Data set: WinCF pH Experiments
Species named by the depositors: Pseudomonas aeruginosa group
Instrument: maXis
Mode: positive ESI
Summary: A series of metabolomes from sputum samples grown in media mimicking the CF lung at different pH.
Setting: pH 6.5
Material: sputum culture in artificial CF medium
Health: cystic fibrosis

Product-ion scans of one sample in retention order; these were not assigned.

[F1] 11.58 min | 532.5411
Dominant (>33%)	532.546
Intermediate (8-33%)	233.162 / 251.171 / 254.262 / 259.013 / 271.253 / 388.107 / 471.429 / 473.399 / 529.568 / 530.280 / 530.451 / 530.506 / 530.544

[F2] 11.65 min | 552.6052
Dominant (>33%)	282.314
Intermediate (8-33%)	147.121 / 254.280 / 264.267 / 265.261 / 268.299 / 283.312 / 464.512 / 482.516 / 492.544 / 493.547 / 510.548 / 534.563 / 550.624

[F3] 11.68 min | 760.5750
Dominant (>33%)	184.071
Intermediate (8-33%)	97.079 / 161.108 / 167.061 / 230.092 / 313.272 / 412.217 / 466.530 / 515.531 / 551.508 / 700.644 / 758.494 / 758.566 / 758.713

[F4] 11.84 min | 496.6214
Dominant (>33%)	240.306 / 244.295 / 272.336 / 282.348 / 452.549 / 453.557
Intermediate (8-33%)	80.003 / 127.160 / 201.113 / 205.141 / 209.144 / 267.291 / 286.349 / 494.722

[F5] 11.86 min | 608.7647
Dominant (>33%)	66.997 / 115.102 / 284.312 / 284.347 / 310.354 / 311.334 / 311.361 / 327.367 / 375.129 / 483.586 / 520.653 / 521.670 / 538.667 / 606.687

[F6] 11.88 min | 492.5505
Dominant (>33%)	452.485 / 492.549
Intermediate (8-33%)	64.069 / 96.043 / 102.094 / 102.123 / 292.295 / 431.389 / 445.322 / 453.489 / 454.491 / 478.521 / 490.490 / 490.526

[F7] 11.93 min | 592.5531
Dominant (>33%)	590.595 / 592.556
Intermediate (8-33%)	264.267 / 267.173 / 281.293 / 282.329 / 283.330 / 284.305 / 308.297 / 309.329 / 337.262 / 411.233 / 520.589 / 587.698

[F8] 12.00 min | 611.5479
Dominant (>33%)	282.314 / 611.552
Intermediate (8-33%)	93.885 / 137.042 / 169.065 / 255.228 / 264.265 / 268.298 / 282.888 / 283.317 / 284.317 / 520.577 / 521.584 / 538.616

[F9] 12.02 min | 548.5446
Dominant (>33%)	264.267
Intermediate (8-33%)	252.272 / 256.266 / 265.273 / 268.291 / 270.319 / 282.315 / 283.316 / 296.359 / 297.221 / 310.312 / 363.203 / 492.548 / 510.563

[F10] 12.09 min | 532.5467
Dominant (>33%)	532.549
Intermediate (8-33%)	95.085 / 119.087 / 124.084 / 175.093 / 225.053 / 226.942 / 254.286 / 389.302 / 395.191 / 487.362 / 504.247 / 528.662 / 530.477

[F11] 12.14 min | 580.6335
Dominant (>33%)	254.283 / 282.312 / 492.552 / 520.582
Intermediate (8-33%)	255.284 / 256.260 / 283.315 / 285.293 / 298.349 / 310.351 / 464.521 / 493.554 / 538.575 / 580.634

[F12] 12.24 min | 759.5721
Dominant (>33%)	184.071 / 759.576
Intermediate (8-33%)	90.874 / 97.074 / 182.049 / 185.070 / 186.068 / 223.166 / 253.076 / 317.172 / 331.107 / 479.089 / 539.589 / 699.590
